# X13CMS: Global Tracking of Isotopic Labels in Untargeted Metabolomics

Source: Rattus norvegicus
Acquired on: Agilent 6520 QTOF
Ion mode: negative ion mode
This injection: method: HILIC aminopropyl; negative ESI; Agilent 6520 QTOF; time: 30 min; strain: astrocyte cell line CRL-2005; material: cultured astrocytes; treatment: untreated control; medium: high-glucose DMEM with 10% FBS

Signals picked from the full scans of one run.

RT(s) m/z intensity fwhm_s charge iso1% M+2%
1021 1022.050 3.9e3 76 - - -
1021 1184.506 3.8e3 116 - - -
1021 1075.526 3.2e3 80 - - -
1021 1314.009 2.9e3 16 - - -
1021 1483.008 2.7e3 38 - - -
1021 755.081 2.7e3 23 - - -
1022 1266.508 3.7e3 82 2 105 -
1022 815.514 3.0e3 48 - - -
1022 774.512 2.7e3 40 - - -
1022 1485.008 2.5e3 8 - - -
1023 672.079 9.1e3 85 - - -
1023 1157.524 2.7e3 21 - - -
1023 281.246 2.6e3 8 - - -
1023 1350.011 2.5e3 14 - - -
1023 1347.485 2.4e3 6 - - -
1024 1143.508 3.7e3 124 2 80 -
1024 1225.508 3.4e3 122 - - -
1024 918.077 3.1e3 68 - - -
1024 670.008 2.8e3 36 - - -
1024 1116.526 2.7e3 70 - - -
1024 1298.003 2.6e3 15 - - -
1024 1145.023 2.4e3 20 - - -
1024 1268.506 2.4e3 30 2 105 -
1024 1293.007 2.4e3 11 - - -
1024 1324.996 2.2e3 12 - - -
1024 695.063 5.1e3 84 - - -
1024 1061.508 4.3e3 127 - - -
1024 1376.003 2.9e3 76 - - -
1024 1256.006 2.8e3 20 1 89 -
1024 942.028 2.6e3 31 - - -
1024 1198.524 2.5e3 4 - - -
1025 951.037 3.5e3 84 - - -
1025 1510.997 3.2e3 107 - - -
1025 1279.028 3.2e3 76 - - -
1025 1431.011 3.1e3 37 - - -
1025 993.525 3.1e3 85 - - -
1025 591.042 3.1e3 64 - - -
1025 1476.994 2.6e3 56 - - -
1025 752.009 2.5e3 34 - - -
1025 1389.993 2.5e3 57 - - -
1025 1421.996 2.5e3 10 - - -
1025 1352.008 2.4e3 12 - - -
1026 1049.494 2.6e3 11 - - -
1026 1090.997 2.5e3 15 - - -
1026 1247.010 2.3e3 11 - - -
1026 980.518 2.2e3 8 - - -
1027 1062.015 3.0e3 59 - - -
1027 1459.002 2.5e3 7 - - -
1028 1020.506 4.4e3 130 - - -
1028 1442.009 3.3e3 94 - - -
1028 981.507 3.2e3 54 - - -
1028 1295.991 3.1e3 81 1 84 -
1029 781.026 3.8e3 99 - - -
1029 1034.525 3.0e3 86 - - -
1029 1371.537 2.7e3 7 - - -
1029 1158.990 2.7e3 11 - - -
1029 1227.495 2.4e3 25 - - -
1030 944.023 6.5e3 99 - - -
1030 979.517 4.3e3 74 - - -
1030 1469.989 3.0e3 89 - - -
1030 1501.001 2.7e3 16 - - -
1030 1403.008 2.5e3 20 - - -
1030 834.006 2.4e3 17 - - -
1031 1438.001 2.6e3 55 - - -
1031 1360.538 2.5e3 11 - - -
1031 1409.999 2.4e3 8 - - -
1031 1593.994 2.2e3 9 - - -
1032 636.035 3.3e3 101 - - -
1032 1022.508 3.2e3 63 - - -
1032 1481.991 3.0e3 37 - - -
1032 1273.005 2.6e3 14 - - -
1032 1024.021 2.5e3 10 - - -
1032 1295.489 2.3e3 6 - - -
1033 1026.023 4.7e3 100 - - -
1033 1131.999 3.0e3 28 - - -
1033 1308.005 2.9e3 67 - - -
1033 911.520 2.7e3 44 - - -
1033 1445.008 2.4e3 16 - - -
1033 1104.023 2.4e3 10 - - -
1033 1229.012 2.3e3 9 - - -
1034 797.515 4.6e3 29 - - -
1034 938.508 4.3e3 113 - - -
1034 1104.510 2.9e3 49 2 89 -
1034 1457.990 2.8e3 82 - - -
1034 898.011 2.6e3 32 - - -
1035 1063.509 3.3e3 48 - - -
1035 1430.990 2.6e3 25 - - -
1035 1371.517 2.5e3 9 - - -
1035 207.012 2.4e3 19 - - -
1035 1486.993 2.3e3 16 - - -
1036 1185.000 4.3e3 134 - - -
1036 617.024 3.1e3 45 - - -
1036 1254.455 2.6e3 25 - - -
1037 400.143 7.0e3 98 - - -
1037 1278.006 4.8e3 112 - - -
1037 863.026 3.0e3 32 - - -
1037 1240.017 2.5e3 18 - - -
1038 950.011 6.3e3 122 - - -
1038 940.509 3.1e3 54 - - -
1038 591.036 2.8e3 8 - - -
